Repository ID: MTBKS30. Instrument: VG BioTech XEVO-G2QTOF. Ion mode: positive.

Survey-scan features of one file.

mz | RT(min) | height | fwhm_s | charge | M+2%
147.933 | 10.57 | 1.5e2 | 3 | - | -
164.041 | 10.57 | 1.2e2 | 2 | - | -
223.986 | 10.57 | 3.4e2 | 4 | - | -
109.520 | 10.57 | 1.6e2 | 1 | - | -
449.111 | 10.58 | 3.0e2 | 2 | - | -
171.152 | 10.58 | 1.5e2 | 1 | - | -
190.963 | 10.58 | 1.5e2 | 2 | - | -
224.166 | 10.58 | 1.4e2 | 4 | - | -
224.159 | 10.58 | 1.9e2 | 2 | - | -
450.106 | 10.58 | 1.5e2 | 4 | - | -
111.117 | 10.58 | 1.2e2 | 2 | - | -
255.210 | 10.59 | 1.2e2 | 2 | - | -
223.989 | 10.59 | 3.1e2 | 2 | - | -
186.983 | 10.59 | 3.1e2 | 6 | - | -
137.963 | 10.59 | 1.3e2 | 3 | - | -
190.959 | 10.59 | 1.8e2 | 3 | - | -
355.102 | 10.60 | 1.9e2 | 2 | - | -
354.095 | 10.60 | 1.8e2 | 2 | - | -
141.982 | 10.61 | 2.9e2 | 2 | - | -
284.913 | 10.61 | 2.4e2 | 1 | - | -
256.909 | 10.61 | 1.3e2 | 2 | - | -
99.512 | 10.61 | 1.2e2 | 5 | - | -
284.909 | 10.62 | 2.2e2 | 3 | - | -
149.931 | 10.62 | 1.8e2 | 5 | - | -
178.989 | 10.62 | 1.7e2 | 3 | - | -
195.995 | 10.66 | 2.0e2 | 4 | - | -
286.901 | 10.66 | 1.3e2 | 4 | - | -
90.503 | 10.66 | 3.5e2 | 4 | - | -
267.272 | 10.66 | 1.9e2 | 4 | - | -
91.501 | 10.66 | 1.8e2 | 1 | - | -
182.958 | 10.66 | 1.7e2 | 5 | - | -
283.261 | 10.67 | 6.0e2 | 7 | - | -
111.520 | 10.67 | 6.1e2 | 10 | - | -
140.989 | 10.67 | 1.4e2 | 2 | - | -
186.978 | 10.68 | 2.2e2 | 2 | - | -
224.166 | 10.68 | 3.6e2 | 2 | - | -
223.984 | 10.68 | 2.7e2 | 4 | - | -
132.529 | 10.68 | 1.7e2 | 2 | - | -
182.963 | 10.68 | 1.8e2 | 2 | - | -
158.118 | 10.68 | 1.5e2 | 2 | - | -
